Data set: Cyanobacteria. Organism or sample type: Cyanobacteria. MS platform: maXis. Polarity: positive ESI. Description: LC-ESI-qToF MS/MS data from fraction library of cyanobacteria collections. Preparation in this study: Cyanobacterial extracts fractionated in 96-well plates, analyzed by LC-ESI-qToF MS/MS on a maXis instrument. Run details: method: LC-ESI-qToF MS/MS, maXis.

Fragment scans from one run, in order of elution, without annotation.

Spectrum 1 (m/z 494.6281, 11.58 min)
158.962 15
198.999 5
226.949 100
256.263 6
270.307 6
294.937 11
362.923 32
430.910 7
452.507 8
453.792 10
471.799 8
472.786 6
492.509 6
492.541 8

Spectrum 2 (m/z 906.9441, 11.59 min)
158.963 17
226.949 100
294.934 11
362.923 37
363.945 11
430.917 36
431.933 12
446.368 10
498.897 18
515.282 11
559.239 13
634.876 20
702.860 15
770.853 30

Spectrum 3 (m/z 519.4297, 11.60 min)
107.964 35
158.963 47
226.946 69
270.314 47
380.167 47
385.024 39
432.835 40
449.368 39
452.880 46
472.163 38
475.339 37
516.369 38
517.389 100
517.542 63

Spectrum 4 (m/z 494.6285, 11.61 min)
158.962 18
226.888 6
226.949 100
270.311 7
294.935 7
295.838 6
362.924 38
430.917 9
452.479 8
465.790 6
491.361 6
492.087 6
492.511 8
492.549 11

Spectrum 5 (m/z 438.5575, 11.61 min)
166.196 75
184.887 85
242.287 80
282.310 75
291.751 78
301.006 100
301.169 84
301.217 89
306.752 93
325.151 78
341.145 75
409.011 71
436.180 76
436.368 91

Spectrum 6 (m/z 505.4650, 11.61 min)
116.103 51
184.910 46
256.257 75
256.298 59
284.292 100
301.175 45
363.403 55
423.151 50
437.195 50
465.368 47
503.374 76
503.414 84
503.543 47
505.467 44

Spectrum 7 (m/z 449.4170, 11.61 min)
95.085 63
143.962 55
184.887 51
226.949 62
228.230 49
228.269 55
242.928 61
243.938 79
276.061 51
337.239 48
381.287 51
385.169 49
446.273 60
447.276 100

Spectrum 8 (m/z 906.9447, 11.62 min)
158.963 34
226.950 100
227.950 14
294.936 31
362.926 41
362.982 12
402.374 15
430.908 26
498.896 13
566.901 15
634.882 17
702.861 19
770.853 19
838.832 13

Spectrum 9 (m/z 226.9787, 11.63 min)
56.905 7
65.022 11
90.976 25
111.116 9
117.957 8
126.962 8
156.053 10
157.077 8
158.923 10
158.962 100
186.984 9
209.107 9
209.156 10
225.137 16

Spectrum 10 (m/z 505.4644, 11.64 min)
184.888 100
239.104 80
252.871 44
264.796 49
284.289 50
285.300 43
431.095 55
437.304 52
447.548 43
457.255 46
468.806 48
481.396 44
494.192 48
502.501 63

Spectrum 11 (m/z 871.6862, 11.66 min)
158.961 7
226.950 19
227.948 4
362.929 11
430.915 8
533.253 30
534.255 21
565.268 7
566.887 4
592.264 32
593.274 100
594.275 29
595.271 7
869.660 6

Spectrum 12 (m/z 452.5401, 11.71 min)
175.137 68
190.981 76
228.234 61
229.287 63
240.259 66
256.255 82
300.320 63
340.348 54
385.244 75
422.064 54
434.885 55
449.251 59
450.201 61
450.360 100

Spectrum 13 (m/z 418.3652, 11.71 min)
158.994 58
166.069 100
174.035 59
202.061 71
217.047 69
217.123 62
222.117 62
226.163 76
226.949 56
297.131 59
352.880 55
416.192 60
416.243 92
416.430 88

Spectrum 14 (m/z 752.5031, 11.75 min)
132.963 8
625.782 7
653.322 12
693.472 7
694.344 8
709.381 100
709.664 8
709.779 7
710.385 49
711.378 64
712.378 23
713.391 8
749.491 11
749.541 8

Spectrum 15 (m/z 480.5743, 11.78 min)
158.963 61
226.948 92
228.227 57
230.935 55
256.260 100
257.265 76
284.291 65
293.770 69
299.161 54
302.081 55
324.737 62
343.199 67
477.504 56
478.480 57

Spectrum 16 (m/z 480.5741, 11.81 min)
228.228 100
242.285 40
243.952 38
252.269 44
256.261 56
257.261 50
258.280 43
312.329 38
314.013 37
355.106 36
371.145 36
380.459 46
420.876 38
464.748 42

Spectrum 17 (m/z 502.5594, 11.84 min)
101.935 29
102.973 33
158.957 28
184.886 42
185.883 30
226.950 73
227.953 49
228.953 28
265.181 30
411.325 31
447.901 29
454.445 34
486.395 29
500.516 100

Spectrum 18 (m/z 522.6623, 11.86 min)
184.884 41
216.918 29
226.949 79
270.316 56
320.866 41
330.838 57
385.172 36
456.834 40
464.516 39
465.524 50
480.517 78
481.513 31
519.317 48
520.580 100

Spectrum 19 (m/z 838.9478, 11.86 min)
102.921 9
158.964 27
221.118 9
226.949 100
362.923 18
430.914 44
503.248 21
521.258 12
565.248 16
566.890 51
634.878 27
702.866 37
737.379 9
770.856 26

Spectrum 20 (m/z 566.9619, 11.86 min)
158.962 59
217.123 11
226.949 100
254.278 9
294.934 34
334.277 9
349.251 17
362.926 69
363.936 12
430.913 49
431.921 17
474.361 10
489.377 11
565.396 9

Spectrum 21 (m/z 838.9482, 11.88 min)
159.004 11
160.004 11
227.006 100
228.014 10
363.015 23
431.020 26
432.026 10
499.028 15
503.373 22
565.376 20
567.029 50
635.033 15
703.038 23
771.042 18

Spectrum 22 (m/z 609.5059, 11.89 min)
61.996 72
119.900 80
194.135 72
202.012 94
227.004 100
237.172 77
264.331 70
337.034 89
473.022 78
516.444 83
590.734 100
591.745 86
606.542 83
607.549 95

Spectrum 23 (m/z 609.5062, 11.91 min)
227.006 100
283.336 27
337.008 40
363.014 64
405.016 31
473.006 27
473.021 44
590.581 31
590.729 62
591.730 35
592.733 33
606.779 37
607.041 33
607.563 82

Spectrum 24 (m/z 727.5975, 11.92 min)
147.161 9
159.002 18
227.008 16
303.013 9
313.318 9
586.448 9
662.769 26
663.772 14
685.607 100
685.673 10
686.613 26
687.606 13
688.615 12
699.174 9

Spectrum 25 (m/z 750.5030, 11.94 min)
146.117 14
195.127 14
226.951 58
362.904 11
387.260 13
498.902 12
553.289 11
695.352 12
709.379 100
710.387 61
711.382 66
712.368 15
746.835 22
747.849 13

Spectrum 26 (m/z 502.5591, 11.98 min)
145.885 21
226.973 100
227.976 32
228.984 18
256.198 20
320.888 19
363.969 50
364.962 33
388.891 50
437.200 19
439.209 18
492.520 18
499.415 41
500.571 60

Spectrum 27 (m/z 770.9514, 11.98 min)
158.978 31
160.986 8
226.973 100
227.980 10
294.964 11
362.965 33
430.957 43
498.955 45
499.966 11
507.371 9
566.947 38
634.942 29
702.938 10
768.677 10

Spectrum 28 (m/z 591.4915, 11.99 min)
139.160 20
184.907 45
197.149 16
252.908 16
320.896 33
330.234 17
338.382 15
388.896 20
404.290 17
404.955 17
485.388 27
589.229 16
589.461 100
589.804 16

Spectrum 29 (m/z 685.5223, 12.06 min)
158.960 30
175.114 18
226.951 100
362.930 18
430.917 32
451.262 24
485.572 18
566.882 36
643.801 20
682.448 21
682.514 18
683.417 48
683.477 17
683.608 19

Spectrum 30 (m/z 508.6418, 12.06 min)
104.051 64
152.145 71
155.081 64
254.283 64
256.259 100
256.293 76
284.293 65
314.802 67
369.119 58
440.148 64
441.293 60
469.415 53
505.375 56
505.517 61

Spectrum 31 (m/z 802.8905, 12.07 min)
158.963 29
226.950 100
235.202 13
294.943 17
325.231 14
362.918 42
427.151 12
430.912 47
498.897 17
566.902 18
602.934 11
634.857 17
647.550 11
662.605 12

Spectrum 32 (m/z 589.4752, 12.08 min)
143.083 29
159.115 30
166.816 26
175.049 26
226.949 100
230.131 30
391.295 29
408.981 28
430.917 54
456.840 48
555.842 28
570.078 28
587.400 70
587.546 64

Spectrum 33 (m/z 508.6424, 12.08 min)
146.132 60
158.960 50
226.948 82
254.293 60
263.135 67
268.295 61
298.922 59
306.897 54
371.171 100
391.379 51
464.558 54
469.791 54
503.503 60
506.538 63

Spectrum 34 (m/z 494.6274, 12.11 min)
158.962 15
226.951 100
227.954 9
242.284 8
243.282 9
270.310 9
278.306 7
294.933 12
362.924 22
430.917 10
451.791 7
491.056 7
491.383 7
492.994 8

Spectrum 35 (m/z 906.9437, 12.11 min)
158.961 24
226.949 100
362.924 45
430.912 19
498.901 18
566.890 18
587.225 13
613.239 11
631.246 11
632.261 10
634.873 31
702.857 29
770.858 14
838.829 12

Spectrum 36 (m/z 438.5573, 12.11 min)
146.101 73
180.005 100
214.250 65
242.285 78
359.783 84
369.195 71
372.171 55
425.757 82
436.397 82

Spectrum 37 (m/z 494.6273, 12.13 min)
158.962 15
226.949 100
267.287 5
270.315 6
271.311 5
294.939 5
362.925 13
430.912 5
451.793 5
491.961 4
492.328 5
492.508 5
492.555 5
492.668 4

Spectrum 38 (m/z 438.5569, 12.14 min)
103.911 63
111.043 57
201.075 79
236.905 78
301.166 53
330.977 59
371.164 100
372.169 90
374.973 60
376.385 62
393.243 59
423.268 62
436.203 74
436.448 77

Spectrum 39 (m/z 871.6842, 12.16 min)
226.947 60
235.131 7
362.925 9
430.910 14
498.899 7
533.252 30
534.257 18
566.885 8
567.907 9
591.252 8
592.261 43
593.272 100
594.273 22
868.736 6

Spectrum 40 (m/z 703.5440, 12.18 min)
90.969 8
158.960 45
209.126 8
226.946 100
294.937 16
362.926 33
366.791 8
430.910 97
432.251 8
498.896 37
566.879 14
572.962 9
634.874 14
700.432 8

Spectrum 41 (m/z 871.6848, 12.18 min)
158.959 12
226.949 44
362.924 13
430.907 11
533.252 39
534.250 23
566.888 13
592.262 47
593.271 100
594.277 71
595.277 16
634.868 11
702.878 14
868.806 10

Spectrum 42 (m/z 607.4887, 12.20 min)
158.963 52
195.099 41
222.113 34
243.922 34
282.313 35
314.168 34
326.188 36
472.955 38
516.336 69
516.412 34
585.329 35
604.566 42
605.390 100
607.495 47

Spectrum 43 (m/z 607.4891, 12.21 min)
112.971 28
158.959 39
226.950 28
336.927 63
430.912 31
435.248 28
515.347 52
516.377 33
540.338 30
590.590 51
591.591 40
603.898 28
604.414 71
605.389 100

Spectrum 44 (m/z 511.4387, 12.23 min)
226.949 24
229.210 9
243.944 8
256.259 10
312.002 7
341.291 9
388.856 7
401.007 11
408.469 8
455.782 8
508.582 100
509.214 7
509.585 62
509.779 8

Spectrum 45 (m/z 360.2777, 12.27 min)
90.978 7
117.097 8
131.082 8
158.963 100
199.087 7
226.950 57
357.269 7
358.146 8
358.373 8

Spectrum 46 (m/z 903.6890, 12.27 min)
226.949 100
294.937 9
362.922 36
363.915 9
430.909 15
498.901 19
566.888 13
634.875 30
702.861 17
770.850 19
770.859 12
838.830 10
865.532 10
901.602 9

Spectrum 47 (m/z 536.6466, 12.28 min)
159.004 88
227.007 100
230.747 55
241.247 49
318.880 57
361.863 52
372.417 55
431.018 67
441.443 51
467.122 50
472.892 53
473.087 50
480.694 52
533.578 55

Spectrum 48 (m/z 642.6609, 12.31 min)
51.078 30
165.175 29
213.143 31
227.006 95
228.009 40
301.066 29
305.222 39
378.982 29
507.133 30
507.272 39
520.616 30
622.769 70
640.603 100
640.783 99

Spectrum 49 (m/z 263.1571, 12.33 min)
135.046 10
165.066 9
193.127 12
195.090 10
215.810 11
221.073 10
229.841 10
232.759 10
242.866 16
252.862 17
257.165 11
261.128 100
261.177 11
263.159 49

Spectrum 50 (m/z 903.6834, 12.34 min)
226.949 100
227.951 21
294.930 16
362.929 31
430.914 24
498.905 16
566.882 20
591.258 15
623.280 14
634.874 24
702.856 21
770.845 27
771.860 18
838.838 12

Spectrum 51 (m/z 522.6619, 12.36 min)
118.931 42
180.107 35
189.158 32
252.876 32
254.278 36
265.170 34
268.300 36
270.310 47
321.223 35
427.064 36
464.518 34
471.089 33
520.426 32
520.571 100

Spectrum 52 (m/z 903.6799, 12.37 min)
158.960 17
226.948 100
362.923 40
430.909 28
563.258 11
566.883 22
591.251 17
592.268 12
634.866 28
634.928 12
702.858 12
770.851 26
838.830 22
901.582 20

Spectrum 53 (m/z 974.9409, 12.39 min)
159.003 25
227.007 100
295.010 15
326.949 10
363.018 73
431.017 30
499.020 11
533.348 11
567.029 35
635.047 17
703.043 35
771.057 19
839.056 33
907.040 13

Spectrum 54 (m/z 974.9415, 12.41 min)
227.007 100
228.009 14
295.010 18
363.020 41
365.018 12
431.024 43
499.025 10
567.039 30
635.037 9
703.049 33
704.025 12
771.053 17
839.062 14
907.050 10

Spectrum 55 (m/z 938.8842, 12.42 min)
159.001 11
166.116 9
227.008 100
363.017 22
364.018 11
420.988 14
431.021 49
493.391 17
499.027 13
567.042 16
608.400 12
635.049 11
771.051 15
936.782 16

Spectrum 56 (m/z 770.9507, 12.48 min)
159.000 30
160.005 8
227.005 100
228.006 14
295.003 8
363.017 32
431.019 40
432.031 9
499.023 28
567.024 29
568.030 7
635.023 15
637.106 8
703.034 19

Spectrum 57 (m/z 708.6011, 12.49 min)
301.249 14
439.312 30
440.308 16
495.383 100
496.388 35
551.460 69
552.465 29
607.541 23
642.734 13
663.614 52
664.618 43
665.628 18
704.813 15
705.799 18

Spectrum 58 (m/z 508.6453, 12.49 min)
214.200 84
222.747 88
227.007 92
248.113 76
255.205 75
256.313 82
325.094 76
336.881 84
372.258 78
380.799 82
439.251 100
506.463 80
506.513 80
506.691 84

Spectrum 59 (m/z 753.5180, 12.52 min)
216.871 12
226.980 14
362.972 19
420.953 10
430.965 21
618.675 12
619.669 12
685.533 100
686.527 62
687.529 25
709.478 29
711.479 25
712.485 20
753.526 24
